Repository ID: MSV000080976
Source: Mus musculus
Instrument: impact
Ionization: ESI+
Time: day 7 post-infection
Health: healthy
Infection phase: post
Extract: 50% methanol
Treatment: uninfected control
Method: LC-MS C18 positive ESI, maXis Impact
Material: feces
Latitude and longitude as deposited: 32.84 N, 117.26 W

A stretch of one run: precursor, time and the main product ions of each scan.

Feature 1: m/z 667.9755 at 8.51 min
117.0958 (999), 175.1392 (808), 563.3439 (427), 117.0587 (409), 447.2586 (393), 389.2542 (389), 665.4424 (348), 157.1257 (291), 389.2182 (288), 115.0805 (270), 233.1755 (257), 621.3939 (257), 641.4437 (245), 331.1731 (216), 665.1028 (210), 664.7640 (192), 133.0922 (187), 186.1301 (180), 505.3379 (180), 665.7596 (180), 313.2010 (175), 505.3029 (175)

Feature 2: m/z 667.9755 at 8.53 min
117.0961 (999), 175.1366 (892), 665.1028 (735), 664.7689 (575), 389.2559 (549), 447.2598 (464), 233.1765 (428), 157.1249 (353), 665.4402 (338), 563.3423 (333), 665.7717 (276), 505.2979 (260), 331.2116 (259), 186.1298 (254), 117.0602 (253), 641.9369 (251), 99.0884 (225), 389.2259 (223), 621.3899 (212), 664.4463 (181), 429.2838 (168), 641.4443 (167)

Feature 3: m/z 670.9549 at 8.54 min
175.1372 (999), 117.0955 (952), 563.3412 (658), 389.2527 (615), 233.1769 (579), 447.2656 (559), 389.2161 (500), 621.3864 (482), 641.4432 (408), 157.1085 (399), 505.3363 (368), 117.0590 (365), 313.1997 (364), 447.2989 (324), 505.2984 (260), 115.0806 (234), 331.2146 (233), 642.4402 (230), 255.1602 (224), 186.1274 (209), 622.3969 (209), 641.9335 (193)

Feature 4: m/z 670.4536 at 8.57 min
117.0953 (999), 175.1374 (785), 389.2197 (499), 117.0611 (461), 157.1265 (443), 389.2507 (438), 563.3493 (390), 313.2032 (355), 447.2589 (352), 505.3000 (347), 233.1765 (338), 447.2953 (331), 115.0800 (321), 81.0369 (311), 610.0680 (292), 505.3401 (285), 186.1274 (278), 621.3811 (269), 157.1058 (197), 506.3125 (195), 642.4424 (186), 610.4077 (185)

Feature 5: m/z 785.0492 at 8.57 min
117.0959 (999), 175.1373 (771), 233.1779 (444), 157.1272 (351), 781.5276 (314), 103.0439 (284), 565.3213 (236), 99.0858 (234), 313.2051 (232), 108.0915 (225), 115.0808 (218), 681.4003 (215), 447.2963 (211), 623.3606 (207), 87.0500 (199), 186.1272 (198), 389.2576 (195), 158.0789 (179), 449.2402 (176), 739.4398 (174), 331.2110 (172), 131.0751 (157)

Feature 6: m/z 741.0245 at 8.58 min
117.0959 (999), 175.1378 (861), 233.1782 (457), 157.1259 (421), 99.0848 (380), 108.0910 (376), 709.4297 (341), 103.0436 (289), 447.2963 (284), 147.0693 (280), 389.2529 (275), 157.1097 (243), 505.3338 (234), 87.0505 (227), 115.0805 (223), 186.1277 (211), 535.3084 (203), 563.3799 (200), 737.5031 (197), 477.2651 (188), 419.2297 (185), 593.3487 (170)

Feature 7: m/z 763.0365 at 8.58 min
117.0957 (999), 175.1376 (836), 157.1265 (413), 233.1777 (404), 103.0441 (353), 186.1281 (340), 695.4193 (321), 157.1071 (314), 389.2504 (304), 753.4595 (272), 99.0846 (259), 579.3344 (240), 521.2910 (217), 115.0805 (216), 405.2142 (205), 108.0896 (200), 447.2953 (200), 87.0496 (180), 463.2534 (160), 637.3748 (155), 291.2184 (145), 313.1988 (145)

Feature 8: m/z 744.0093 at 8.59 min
175.1371 (999), 117.0958 (941), 157.1076 (596), 389.2521 (529), 233.1783 (452), 186.1289 (444), 157.1258 (410), 709.4352 (371), 447.2915 (366), 651.3931 (358), 593.3503 (340), 505.3335 (333), 103.0444 (314), 108.0911 (300), 419.2301 (298), 563.3729 (270), 371.2454 (267), 331.2105 (264), 361.1862 (251), 535.3060 (242), 99.0854 (226), 115.0799 (224)

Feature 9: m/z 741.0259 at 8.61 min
117.0955 (999), 175.1368 (838), 233.1783 (408), 157.1259 (368), 99.0853 (364), 108.0910 (334), 115.0809 (297), 103.0431 (294), 447.2964 (288), 389.2508 (270), 709.4333 (266), 477.2665 (259), 186.1281 (257), 87.0492 (252), 535.3085 (225), 505.3369 (218), 737.5037 (175), 419.2268 (169), 593.3556 (169), 331.2148 (168), 215.1508 (167), 563.3743 (165)

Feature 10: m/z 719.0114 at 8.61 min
117.0959 (999), 175.1372 (959), 157.1268 (587), 233.1796 (464), 491.2834 (403), 447.2938 (296), 389.2543 (289), 115.0807 (268), 665.4128 (252), 103.0432 (248), 505.3327 (248), 99.0858 (247), 433.2431 (226), 549.3267 (222), 375.2034 (221), 607.3654 (204), 313.2048 (180), 108.0912 (178), 161.0813 (169), 186.1319 (167), 692.9686 (164), 87.0496 (151)

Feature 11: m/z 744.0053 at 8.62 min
117.0966 (999), 175.1374 (765), 186.1282 (507), 389.2537 (433), 447.2920 (428), 233.1784 (420), 535.3098 (331), 563.3753 (326), 651.3969 (320), 157.1098 (313), 313.2008 (310), 505.3370 (298), 157.1260 (287), 593.3486 (251), 419.2264 (234), 709.4426 (228), 331.2138 (203), 477.2689 (192), 361.1893 (191), 737.5103 (190), 103.0449 (180), 390.2560 (179)

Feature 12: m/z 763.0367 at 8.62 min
117.0958 (999), 759.5091 (929), 175.1368 (899), 233.1780 (559), 760.0144 (423), 99.0863 (387), 186.1279 (351), 115.0799 (328), 389.2577 (322), 637.3773 (313), 157.1243 (287), 108.0887 (236), 103.0452 (233), 759.8503 (225), 87.0487 (212), 313.2025 (205), 521.2919 (201), 405.2068 (195), 695.4194 (195), 753.4543 (195), 760.5352 (181), 163.0990 (170)
